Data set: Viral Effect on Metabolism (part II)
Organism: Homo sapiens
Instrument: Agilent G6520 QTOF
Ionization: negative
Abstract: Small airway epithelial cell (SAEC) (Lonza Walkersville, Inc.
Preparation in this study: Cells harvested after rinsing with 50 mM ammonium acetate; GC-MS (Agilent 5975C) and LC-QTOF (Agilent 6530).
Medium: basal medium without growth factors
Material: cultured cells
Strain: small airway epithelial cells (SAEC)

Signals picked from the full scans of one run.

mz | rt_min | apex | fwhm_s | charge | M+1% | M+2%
207.014 | 2.35 | 1.3e3 | 8 | - | - | -
254.222 | 2.35 | 1.3e3 | 15 | - | - | -
257.237 | 2.35 | 1.2e3 | 24 | - | - | -
367.357 | 2.35 | 1.1e3 | 17 | - | - | -
311.293 | 2.35 | 1.1e3 | 20 | - | - | -
867.003 | 2.37 | 2.8e3 | 14 | 1 | 21 | -
715.972 | 2.37 | 2.4e3 | 12 | - | - | -
800.545 | 2.37 | 1.4e3 | 14 | - | - | -
756.554 | 2.39 | 3.3e3 | 4 | - | - | -
728.532 | 2.39 | 2.6e3 | 3 | - | - | -
831.597 | 2.39 | 2.5e3 | 11 | - | - | -
645.450 | 2.39 | 2.4e3 | 5 | - | - | -
739.529 | 2.39 | 2.3e3 | 11 | - | - | -
784.579 | 2.39 | 2.1e3 | 3 | - | - | -
211.134 | 2.39 | 2.1e3 | 6 | - | - | -
685.515 | 2.39 | 1.9e3 | 4 | - | - | -
657.483 | 2.39 | 1.9e3 | 4 | - | - | -
674.486 | 2.39 | 1.8e3 | 3 | - | - | -
669.449 | 2.39 | 1.6e3 | 5 | - | - | -
856.605 | 2.39 | 1.6e3 | 13 | - | - | -
659.497 | 2.39 | 1.3e3 | 10 | - | - | -
783.006 | 2.39 | 1.3e3 | 11 | - | - | -
810.674 | 2.39 | 1.3e3 | 11 | - | - | -
860.608 | 2.39 | 1.3e3 | 11 | - | - | -
755.547 | 2.39 | 1.3e3 | 7 | - | - | -
809.632 | 2.39 | 1.2e3 | 7 | - | - | -
812.545 | 2.39 | 1.1e3 | 11 | - | - | -
482.325 | 2.40 | 3.7e3 | 4 | - | - | -
814.561 | 2.40 | 3.3e3 | 5 | - | - | -
735.536 | 2.40 | 3.0e3 | 6 | - | - | -
236.176 | 2.40 | 2.5e3 | 7 | - | - | -
409.306 | 2.40 | 2.3e3 | 5 | - | - | -
618.482 | 2.40 | 2.2e3 | 6 | 1 | 40 | -
775.557 | 2.40 | 1.7e3 | 14 | - | - | -
687.537 | 2.40 | 1.6e3 | 6 | - | - | -
840.574 | 2.40 | 1.4e3 | 8 | - | - | -
554.343 | 2.42 | 3.7e3 | 5 | - | - | -
733.545 | 2.42 | 2.9e3 | 7 | - | - | -
580.359 | 2.42 | 2.9e3 | 4 | 1 | 59 | 78
278.174 | 2.42 | 2.3e3 | 5 | - | - | -
115.076 | 2.42 | 2.1e3 | 64 | - | - | -
556.325 | 2.42 | 2.1e3 | 5 | - | - | -
552.331 | 2.42 | 1.6e3 | 4 | - | - | -
688.516 | 2.42 | 1.3e3 | 9 | - | - | -
407.277 | 2.44 | 1.4e3 | 15 | 1 | 44 | -
267.090 | 2.44 | 1.1e3 | 11 | - | - | -
844.947 | 2.45 | 2.9e3 | 7 | 1 | 24 | -
894.944 | 2.45 | 2.6e3 | 6 | - | - | -
433.293 | 2.45 | 2.2e3 | 10 | 1 | 28 | -
296.082 | 2.45 | 1.8e3 | 10 | - | - | -
130.995 | 2.45 | 1.2e3 | 10 | - | - | -
354.852 | 2.45 | 1.1e3 | 35 | - | - | -
1094.674 | 2.47 | 2.3e3 | 7 | 1 | 49 | -
1092.660 | 2.47 | 2.1e3 | 8 | 1 | 59 | -
746.522 | 2.49 | 3.3e3 | 7 | - | - | -
415.040 | 2.49 | 1.5e3 | 65 | - | - | -
1090.646 | 2.49 | 1.4e3 | 7 | 1 | 70 | -
1082.637 | 2.49 | 1.3e3 | 16 | - | - | -
1066.645 | 2.50 | 3.5e3 | 18 | 1 | 59 | -
356.103 | 2.50 | 2.4e3 | 10 | - | - | -
720.496 | 2.50 | 2.3e3 | 10 | 1 | 57 | -
1064.628 | 2.50 | 2.0e3 | 17 | 1 | 67 | -
483.128 | 2.50 | 1.3e3 | 15 | - | - | -
401.055 | 2.52 | 3.3e3 | 62 | - | - | -
180.062 | 2.52 | 1.3e3 | 7 | - | - | -
287.098 | 2.52 | 1.1e3 | 13 | - | - | -
1057.628 | 2.57 | 2.3e3 | 14 | - | - | -
730.559 | 2.57 | 1.4e3 | 12 | - | - | -
882.999 | 2.59 | 3.4e3 | 7 | - | - | -
727.188 | 2.59 | 2.8e3 | 60 | 1 | 41 | -
670.479 | 2.59 | 2.7e3 | 10 | 1 | 54 | -
337.234 | 2.59 | 2.6e3 | 55 | 1 | 25 | -
365.264 | 2.59 | 2.2e3 | 35 | - | - | -
1031.985 | 2.59 | 2.1e3 | 6 | - | - | -
282.253 | 2.59 | 1.8e3 | 14 | - | - | -
430.976 | 2.59 | 1.8e3 | 10 | - | - | -
691.975 | 2.59 | 1.8e3 | 8 | - | - | -
279.231 | 2.59 | 1.7e3 | 36 | - | - | -
257.237 | 2.59 | 1.6e3 | 8 | - | - | -
228.205 | 2.59 | 1.5e3 | 7 | - | - | -
180.059 | 2.59 | 1.4e3 | 5 | - | - | -
707.212 | 2.59 | 1.3e3 | 62 | - | - | -
347.011 | 2.59 | 1.3e3 | 11 | - | - | -
213.185 | 2.59 | 1.1e3 | 46 | - | - | -
660.459 | 2.60 | 3.1e3 | 10 | 1 | 40 | -
644.465 | 2.60 | 3.0e3 | 8 | 1 | 39 | -
662.474 | 2.60 | 1.3e3 | 8 | - | - | -
646.478 | 2.60 | 1.2e3 | 9 | - | - | -
1038.614 | 2.60 | 1.2e3 | 14 | - | - | -
1040.629 | 2.62 | 3.3e3 | 15 | 1 | 77 | -
543.153 | 2.62 | 2.6e3 | 70 | - | - | -
1030.607 | 2.62 | 2.2e3 | 13 | 1 | 59 | 23
1058.637 | 2.64 | 3.6e3 | 14 | 1 | 54 | 21
844.947 | 2.64 | 3.2e3 | 11 | 1 | 18 | -
1028.598 | 2.64 | 1.4e3 | 11 | 1 | 73 | -
477.324 | 2.64 | 1.2e3 | 7 | - | - | -
732.516 | 2.64 | 1.1e3 | 8 | 1 | 54 | -
463.308 | 2.64 | 1.1e3 | 7 | - | - | -
1070.671 | 2.65 | 2.4e3 | 11 | 1 | 46 | -
480.970 | 2.65 | 2.1e3 | 37 | - | - | -
439.082 | 2.65 | 1.4e3 | 9 | - | - | -
530.966 | 2.65 | 1.3e3 | 14 | - | - | -
174.956 | 2.65 | 1.1e3 | 28 | - | - | -
483.132 | 2.67 | 1.3e3 | 58 | - | - | -
430.972 | 2.69 | 2.6e3 | 12 | - | - | -
197.062 | 2.69 | 1.5e3 | 6 | - | - | -
125.018 | 2.69 | 1.2e3 | 16 | - | - | -
353.049 | 2.70 | 2.9e3 | 7 | - | - | -
544.965 | 2.70 | 2.6e3 | 41 | - | - | -
743.168 | 2.70 | 2.4e3 | 57 | - | - | -
365.100 | 2.70 | 1.9e3 | 48 | - | - | -
528.157 | 2.72 | 1.3e3 | 8 | - | - | -
694.956 | 2.74 | 3.1e3 | 15 | - | - | -
421.048 | 2.74 | 1.1e3 | 28 | - | - | -
644.958 | 2.75 | 3.0e3 | 27 | - | - | -
400.107 | 2.75 | 1.2e3 | 8 | - | - | -
439.077 | 2.75 | 1.2e3 | 12 | - | - | -
580.963 | 2.75 | 1.2e3 | 28 | - | - | -
153.016 | 2.75 | 1.1e3 | 35 | - | - | -
530.289 | 2.77 | 2.3e3 | 6 | - | - | -
564.399 | 2.77 | 1.7e3 | 10 | 1 | 43 | -
848.409 | 2.77 | 1.4e3 | 11 | - | - | -
659.510 | 2.77 | 1.3e3 | 10 | - | - | -
183.018 | 2.77 | 1.1e3 | 14 | - | - | -
826.564 | 2.79 | 2.6e3 | 10 | 1 | 83 | -
176.984 | 2.79 | 1.3e3 | 42 | - | - | -
722.184 | 2.79 | 1.3e3 | 60 | 1 | 67 | -
594.962 | 2.80 | 3.1e3 | 24 | - | - | -
1139.648 | 2.80 | 1.5e3 | 10 | 1 | 58 | -
287.099 | 2.80 | 1.5e3 | 49 | - | - | -
1141.666 | 2.80 | 1.5e3 | 10 | 1 | 66 | 41
562.383 | 2.80 | 1.3e3 | 10 | - | - | -
530.965 | 2.82 | 1.8e3 | 14 | - | - | -
186.973 | 2.82 | 1.1e3 | 7 | - | - | -
785.530 | 2.82 | 1.1e3 | 5 | - | - | -
1137.633 | 2.84 | 1.3e3 | 9 | 1 | 71 | -
791.487 | 2.84 | 1.2e3 | 6 | - | - | -
279.233 | 2.84 | 1.2e3 | 21 | - | - | -
775.790 | 2.84 | 1.1e3 | 8 | - | - | -
1113.634 | 2.85 | 2.9e3 | 9 | 1 | 64 | -
759.519 | 2.85 | 1.8e3 | 8 | 1 | 59 | -
261.058 | 2.85 | 1.1e3 | 29 | - | - | -
596.333 | 2.85 | 1.1e3 | 8 | - | - | -
741.472 | 2.87 | 3.7e3 | 9 | - | - | -
765.471 | 2.87 | 1.1e3 | 9 | - | - | -
453.285 | 2.89 | 1.5e3 | 11 | - | - | -
365.244 | 2.90 | 3.2e3 | 6 | - | - | -
430.975 | 2.90 | 2.0e3 | 41 | - | - | -
403.133 | 2.90 | 1.8e3 | 54 | - | - | -
1085.607 | 2.90 | 1.6e3 | 9 | 1 | 58 | -
221.018 | 2.90 | 1.3e3 | 21 | - | - | -
494.968 | 2.92 | 2.6e3 | 41 | - | - | -
530.318 | 2.92 | 2.6e3 | 13 | - | - | -
715.469 | 2.92 | 2.3e3 | 5 | - | - | -
409.262 | 2.92 | 2.2e3 | 7 | - | - | -
716.507 | 2.92 | 1.7e3 | 7 | - | - | -
483.298 | 2.92 | 1.6e3 | 10 | - | - | -
806.429 | 2.94 | 3.2e3 | 11 | - | - | -
439.273 | 2.94 | 2.6e3 | 9 | 1 | 30 | -
353.143 | 2.94 | 1.6e3 | 5 | - | - | -
1061.600 | 2.94 | 1.6e3 | 17 | 1 | 58 | -
506.317 | 2.94 | 1.6e3 | 8 | - | - | -
527.320 | 2.94 | 1.2e3 | 5 | - | - | -
815.398 | 2.94 | 1.1e3 | 6 | - | - | -
693.468 | 2.95 | 2.8e3 | 17 | 1 | 44 | -
601.360 | 2.95 | 1.9e3 | 12 | 1 | 33 | -
844.408 | 2.95 | 1.4e3 | 11 | - | - | -
528.312 | 2.95 | 1.2e3 | 5 | - | - | -
691.453 | 2.97 | 3.4e3 | 13 | 1 | 40 | -
426.257 | 2.97 | 2.8e3 | 9 | - | - | -
804.415 | 2.97 | 2.1e3 | 12 | - | - | -
723.347 | 2.97 | 1.9e3 | 10 | 1 | 56 | -
501.278 | 2.97 | 1.2e3 | 10 | - | - | -
1118.666 | 2.97 | 1.2e3 | 16 | - | - | -
444.971 | 2.99 | 3.2e3 | 33 | - | - | -
822.424 | 2.99 | 3.1e3 | 13 | 1 | 46 | -
557.334 | 2.99 | 2.5e3 | 10 | 1 | 49 | -
344.980 | 2.99 | 1.9e3 | 57 | - | - | -
526.292 | 2.99 | 1.4e3 | 9 | - | - | -
394.974 | 3.00 | 2.8e3 | 48 | - | - | -
679.320 | 3.00 | 2.7e3 | 9 | - | - | -
504.301 | 3.00 | 2.1e3 | 13 | - | - | -
767.372 | 3.00 | 1.2e3 | 7 | - | - | -
503.295 | 3.02 | 1.9e3 | 14 | - | - | -
649.315 | 3.02 | 1.6e3 | 9 | - | - | -
257.047 | 3.02 | 1.5e3 | 38 | - | - | -
455.267 | 3.02 | 1.2e3 | 9 | - | - | -
468.304 | 3.02 | 1.1e3 | 6 | - | - | -
323.192 | 3.04 | 3.4e3 | 9 | 1 | 20 | -
380.975 | 3.04 | 3.1e3 | 36 | - | - | -
529.302 | 3.04 | 2.3e3 | 11 | - | - | -
411.240 | 3.04 | 2.1e3 | 10 | - | - | -
368.977 | 3.04 | 1.8e3 | 8 | - | - | -
842.392 | 3.04 | 1.3e3 | 14 | - | - | -
458.261 | 3.04 | 1.1e3 | 9 | - | - | -
405.107 | 3.05 | 2.1e3 | 45 | - | - | -
438.294 | 3.07 | 2.8e3 | 15 | - | - | -
739.342 | 3.07 | 2.0e3 | 10 | - | - | -
474.261 | 3.07 | 1.9e3 | 14 | - | - | -
363.214 | 3.07 | 1.6e3 | 8 | - | - | -
291.100 | 3.07 | 1.3e3 | 34 | - | - | -
794.399 | 3.07 | 1.2e3 | 15 | - | - | -
476.278 | 3.09 | 3.5e3 | 13 | 1 | 35 | -
695.317 | 3.09 | 3.5e3 | 11 | 1 | 41 | -
472.180 | 3.09 | 1.8e3 | 28 | - | - | -
116.963 | 3.09 | 1.3e3 | 55 | - | - | -
201.036 | 3.10 | 1.6e3 | 57 | - | - | -
792.380 | 3.10 | 1.6e3 | 15 | - | - | -
349.206 | 3.12 | 3.7e3 | 7 | - | - | -
330.979 | 3.12 | 3.5e3 | 53 | - | - | -
439.083 | 3.12 | 1.6e3 | 32 | - | - | -
395.388 | 3.14 | 1.5e3 | 14 | - | - | -
430.970 | 3.15 | 1.9e3 | 10 | - | - | -
539.141 | 3.15 | 1.7e3 | 58 | - | - | -
621.279 | 3.15 | 1.4e3 | 9 | - | - | -
174.060 | 3.17 | 1.2e3 | 48 | - | - | -
393.372 | 3.19 | 1.9e3 | 10 | - | - | -
381.084 | 3.19 | 1.9e3 | 25 | - | - | -
286.102 | 3.20 | 3.0e3 | 76 | - | - | -
263.041 | 3.20 | 1.1e3 | 9 | - | - | -
233.045 | 3.22 | 3.7e3 | 67 | - | - | -
400.202 | 3.22 | 3.0e3 | 10 | - | - | -
135.971 | 3.22 | 1.2e3 | 59 | - | - | -
818.579 | 3.24 | 1.5e3 | 29 | - | - | -
667.299 | 3.25 | 3.5e3 | 10 | 1 | 38 | -
262.074 | 3.25 | 1.5e3 | 51 | - | - | -
460.245 | 3.25 | 1.2e3 | 9 | - | - | -
153.017 | 3.25 | 1.1e3 | 25 | - | - | -
361.006 | 3.27 | 1.3e3 | 31 | - | - | -
581.368 | 3.27 | 1.1e3 | 42 | - | - | -
446.229 | 3.29 | 1.4e3 | 16 | - | - | -
403.131 | 3.29 | 1.1e3 | 9 | - | - | -
653.283 | 3.30 | 3.1e3 | 11 | 1 | 39 | -
321.175 | 3.30 | 2.3e3 | 11 | - | - | -
181.064 | 3.30 | 1.5e3 | 16 | - | - | -
244.986 | 3.30 | 1.5e3 | 52 | - | - | -
165.021 | 3.30 | 1.3e3 | 46 | - | - | -
205.162 | 3.30 | 1.1e3 | 17 | - | - | -
183.013 | 3.32 | 2.0e3 | 27 | - | - | -
461.045 | 3.32 | 1.2e3 | 27 | - | - | -
607.381 | 3.32 | 1.1e3 | 24 | - | - | -
413.127 | 3.34 | 3.4e3 | 39 | - | - | -
398.118 | 3.34 | 3.2e3 | 58 | - | - | -
339.325 | 3.34 | 2.3e3 | 12 | 1 | 32 | -
327.253 | 3.35 | 1.5e3 | 7 | - | - | -
237.110 | 3.35 | 1.1e3 | 8 | - | - | -
170.080 | 3.37 | 1.4e3 | 21 | - | - | -
263.047 | 3.37 | 1.1e3 | 10 | - | - | -
447.266 | 3.37 | 1.1e3 | 16 | - | - | -
130.993 | 3.39 | 3.3e3 | 55 | - | - | -
212.087 | 3.39 | 2.1e3 | 14 | - | - | -
337.310 | 3.40 | 2.6e3 | 12 | 1 | 32 | -
275.167 | 3.40 | 1.8e3 | 12 | - | - | -
194.987 | 3.40 | 1.7e3 | 56 | - | - | -
639.267 | 3.40 | 1.6e3 | 12 | 1 | 41 | -
365.263 | 3.42 | 1.5e3 | 27 | - | - | -
125.016 | 3.42 | 1.3e3 | 46 | - | - | -
403.135 | 3.42 | 1.1e3 | 28 | - | - | -
419.238 | 3.42 | 1.1e3 | 24 | 1 | 45 | -
528.161 | 3.44 | 2.5e3 | 60 | - | - | -
337.236 | 3.44 | 1.9e3 | 11 | - | - | -
274.053 | 3.44 | 1.4e3 | 48 | - | - | -
309.163 | 3.44 | 1.3e3 | 7 | - | - | -
370.280 | 3.44 | 1.1e3 | 11 | - | - | -
494.182 | 3.45 | 2.6e3 | 30 | - | - | -
216.038 | 3.45 | 2.5e3 | 16 | - | - | -
473.205 | 3.45 | 2.5e3 | 53 | 1 | 27 | -
220.066 | 3.45 | 1.6e3 | 44 | - | - | -
356.278 | 3.45 | 1.5e3 | 5 | - | - | -
180.994 | 3.47 | 2.0e3 | 15 | - | - | -
311.294 | 3.49 | 3.5e3 | 13 | - | - | -
356.173 | 3.49 | 2.3e3 | 50 | - | - | -
194.056 | 3.49 | 1.6e3 | 66 | - | - | -
277.184 | 3.49 | 1.5e3 | 8 | - | - | -
313.240 | 3.49 | 1.5e3 | 7 | - | - | -
339.198 | 3.49 | 1.1e3 | 23 | - | - | -
909.547 | 3.50 | 3.1e3 | 16 | 1 | 58 | -
298.149 | 3.50 | 3.0e3 | 6 | - | - | -
325.280 | 3.50 | 1.5e3 | 11 | - | - | -
329.268 | 3.54 | 3.5e3 | 9 | 1 | 33 | -
911.562 | 3.54 | 3.3e3 | 16 | 1 | 63 | -
907.533 | 3.54 | 1.3e3 | 15 | 1 | 48 | -
1026.625 | 3.54 | 1.2e3 | 16 | 1 | 60 | -
365.265 | 3.55 | 1.6e3 | 53 | - | - | -
901.593 | 3.55 | 1.5e3 | 11 | - | - | -
214.051 | 3.55 | 1.3e3 | 35 | - | - | -
85.030 | 3.57 | 2.8e3 | 98 | - | - | -
309.278 | 3.57 | 2.7e3 | 12 | - | - | -
354.246 | 3.57 | 2.2e3 | 11 | - | - | -
162.049 | 3.57 | 1.1e3 | 43 | - | - | -
477.323 | 3.59 | 2.1e3 | 14 | - | - | -
305.248 | 3.59 | 1.9e3 | 15 | - | - | -
307.263 | 3.60 | 1.4e3 | 16 | - | - | -
299.257 | 3.62 | 1.8e3 | 21 | - | - | -
262.076 | 3.62 | 1.1e3 | 7 | - | - | -
495.334 | 3.64 | 2.5e3 | 16 | 1 | 35 | -
881.516 | 3.64 | 2.0e3 | 15 | 1 | 44 | -
869.553 | 3.64 | 1.9e3 | 17 | 1 | 57 | -
295.129 | 3.64 | 1.4e3 | 18 | - | - | -
625.379 | 3.64 | 1.2e3 | 16 | 1 | 43 | -
358.240 | 3.64 | 1.1e3 | 15 | - | - | -
308.191 | 3.65 | 1.7e3 | 11 | - | - | -
171.102 | 3.65 | 1.5e3 | 5 | - | - | -
282.251 | 3.67 | 3.3e3 | 16 | - | - | -
843.537 | 3.67 | 2.6e3 | 17 | 1 | 49 | -
403.304 | 3.69 | 1.9e3 | 12 | - | - | -
272.105 | 3.69 | 1.3e3 | 11 | - | - | -
508.294 | 3.69 | 1.2e3 | 13 | - | - | -
283.109 | 3.69 | 1.2e3 | 9 | - | - | -
95.014 | 3.70 | 1.7e3 | 55 | - | - | -
1000.607 | 3.70 | 1.1e3 | 18 | 1 | 55 | -
855.501 | 3.72 | 2.1e3 | 17 | 1 | 48 | -
107.035 | 3.72 | 2.0e3 | 30 | - | - | -
318.119 | 3.72 | 1.3e3 | 17 | - | - | -
817.521 | 3.74 | 1.6e3 | 15 | 1 | 55 | -
972.578 | 3.74 | 1.1e3 | 18 | - | - | -
131.034 | 3.75 | 3.4e3 | 35 | - | - | -
974.593 | 3.75 | 1.2e3 | 13 | - | - | -
282.036 | 3.75 | 1.1e3 | 25 | - | - | -
283.030 | 3.77 | 3.4e3 | 60 | - | - | -
279.232 | 3.77 | 2.9e3 | 17 | 1 | 21 | -
547.168 | 3.77 | 2.4e3 | 38 | 1 | 33 | -
829.485 | 3.77 | 1.6e3 | 14 | 1 | 49 | -
795.534 | 3.79 | 2.9e3 | 15 | 1 | 41 | -
184.059 | 3.79 | 2.1e3 | 36 | - | - | -
811.520 | 3.79 | 1.3e3 | 17 | - | - | -
171.101 | 3.79 | 1.1e3 | 19 | - | - | -
90.028 | 3.79 | 1.1e3 | 30 | - | - | -
400.114 | 3.80 | 2.5e3 | 64 | - | - | -
467.302 | 3.80 | 2.2e3 | 15 | 1 | 39 | -
267.232 | 3.80 | 1.5e3 | 18 | - | - | -
903.560 | 3.80 | 1.3e3 | 22 | 1 | 63 | -
791.509 | 3.80 | 1.3e3 | 10 | - | - | -
330.079 | 3.82 | 1.2e3 | 6 | - | - | -
388.127 | 3.82 | 1.1e3 | 10 | - | - | -
311.157 | 3.84 | 3.2e3 | 25 | - | - | -
149.045 | 3.84 | 2.5e3 | 32 | - | - | -
271.229 | 3.84 | 1.5e3 | 9 | - | - | -
435.294 | 3.85 | 3.4e3 | 15 | 1 | 31 | -
530.161 | 3.85 | 2.7e3 | 23 | - | - | -
543.156 | 3.85 | 1.1e3 | 15 | - | - | -
782.486 | 3.85 | 1.1e3 | 15 | - | - | -
295.226 | 3.85 | 1.1e3 | 11 | - | - | -
449.293 | 3.87 | 2.6e3 | 13 | - | - | -
709.221 | 3.87 | 1.3e3 | 57 | - | - | -
87.009 | 3.87 | 1.2e3 | 40 | - | - | -
361.007 | 3.89 | 1.2e3 | 23 | - | - | -
781.482 | 3.90 | 2.6e3 | 15 | - | - | -
271.224 | 3.90 | 1.5e3 | 17 | - | - | -
511.300 | 3.90 | 1.4e3 | 16 | - | - | -
285.266 | 3.90 | 1.3e3 | 7 | - | - | -
295.229 | 3.90 | 1.1e3 | 11 | - | - | -
510.292 | 3.92 | 1.5e3 | 18 | - | - | -
620.235 | 3.92 | 1.1e3 | 49 | - | - | -
344.149 | 3.94 | 2.9e3 | 40 | - | - | -
230.990 | 3.94 | 1.4e3 | 6 | - | - | -
237.093 | 3.94 | 1.1e3 | 9 | - | - | -
291.101 | 3.95 | 1.6e3 | 42 | - | - | -
447.134 | 4.00 | 1.7e3 | 16 | - | - | -
239.120 | 4.00 | 1.6e3 | 11 | - | - | -
115.069 | 4.00 | 1.6e3 | 19 | - | - | -
194.057 | 4.00 | 1.4e3 | 11 | - | - | -
357.182 | 4.00 | 1.2e3 | 15 | - | - | -
211.065 | 4.02 | 3.3e3 | 134 | - | - | -
230.988 | 4.02 | 1.8e3 | 12 | - | - | -
410.188 | 4.02 | 1.1e3 | 25 | - | - | -
311.151 | 4.04 | 1.9e3 | 26 | - | - | -
700.526 | 4.04 | 1.3e3 | 33 | 1 | 52 | -
507.272 | 4.04 | 1.3e3 | 18 | - | - | -
195.045 | 4.04 | 1.2e3 | 6 | - | - | -
295.224 | 4.04 | 1.1e3 | 11 | - | - | -
295.125 | 4.05 | 2.0e3 | 45 | - | - | -
406.118 | 4.05 | 1.2e3 | 8 | - | - | -
205.053 | 4.07 | 2.6e3 | 132 | - | - | -
337.238 | 4.07 | 2.5e3 | 80 | - | - | -
250.017 | 4.07 | 1.5e3 | 16 | - | - | -
691.212 | 4.07 | 1.1e3 | 15 | - | - | -
194.056 | 4.09 | 2.0e3 | 56 | - | - | -
483.269 | 4.09 | 1.9e3 | 15 | - | - | -
373.173 | 4.09 | 1.6e3 | 41 | - | - | -
257.235 | 4.10 | 1.5e3 | 26 | - | - | -
287.103 | 4.10 | 1.3e3 | 19 | - | - | -
415.040 | 4.10 | 1.2e3 | 36 | - | - | -
249.034 | 4.12 | 3.3e3 | 19 | - | - | -
461.193 | 4.12 | 2.0e3 | 11 | - | - | -
255.376 | 4.12 | 1.3e3 | 24 | - | - | -
290.037 | 4.14 | 2.2e3 | 49 | - | - | -
285.203 | 4.14 | 1.2e3 | 16 | - | - | -
397.152 | 4.14 | 1.1e3 | 12 | - | - | -
253.020 | 4.15 | 3.2e3 | 105 | - | - | -
291.101 | 4.15 | 2.0e3 | 73 | - | - | -
273.104 | 4.15 | 1.4e3 | 62 | - | - | -
494.169 | 4.15 | 1.4e3 | 7 | - | - | -
325.019 | 4.15 | 1.1e3 | 26 | - | - | -
172.038 | 4.15 | 1.1e3 | 45 | - | - | -
250.021 | 4.17 | 1.4e3 | 10 | - | - | -
174.047 | 4.17 | 1.4e3 | 14 | - | - | -
344.151 | 4.19 | 3.3e3 | 7 | - | - | -
461.197 | 4.19 | 2.0e3 | 48 | - | - | -
225.185 | 4.19 | 1.5e3 | 25 | - | - | -
